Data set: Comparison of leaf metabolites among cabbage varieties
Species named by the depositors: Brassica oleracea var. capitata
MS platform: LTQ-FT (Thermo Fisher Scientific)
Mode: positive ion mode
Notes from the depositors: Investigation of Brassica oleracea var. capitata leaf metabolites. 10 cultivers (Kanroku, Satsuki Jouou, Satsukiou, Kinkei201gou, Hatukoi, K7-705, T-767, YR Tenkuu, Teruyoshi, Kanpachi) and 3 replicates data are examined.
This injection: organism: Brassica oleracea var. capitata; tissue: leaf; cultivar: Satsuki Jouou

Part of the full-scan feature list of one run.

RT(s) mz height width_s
3257 1358.796 2.3e4 25
3257 266.232 1.8e4 34
3257 767.535 1.4e4 24
3257 709.481 1.0e4 62
3257 1125.548 1.0e4 27
3257 600.412 7.9e3 12
3257 378.053 5.7e3 16
3257 235.168 5.3e3 9
3258 587.467 5.2e4 29
3258 1185.174 1.7e4 27
3258 716.567 1.5e4 18
3258 766.581 1.1e4 16
3258 888.582 8.7e3 13
3258 1386.395 5.6e3 9
3260 866.599 1.7e4 20
3260 749.520 1.7e4 29
3260 282.279 1.4e4 9
3260 810.939 8.4e3 20
3260 610.306 6.1e3 13
3262 309.997 2.4e4 11
3262 780.563 1.4e4 18
3262 787.477 1.4e4 31
3262 708.467 1.3e4 30
3262 1126.548 8.0e3 22
3264 376.022 1.7e4 15
3264 766.565 1.5e4 27
3264 1184.674 1.5e4 15
3264 235.185 1.1e4 29
3264 496.421 1.1e4 32
3266 266.232 1.8e4 15
3266 932.544 9.7e3 20
3268 766.532 3.0e4 31
3268 235.165 2.3e4 27
3270 767.513 1.3e4 29
3270 999.289 1.3e4 14
3270 380.016 6.7e3 20
3271 1185.673 1.9e4 7
3271 931.540 1.8e4 11
3271 1443.402 9.2e3 28
3273 309.997 2.5e4 21
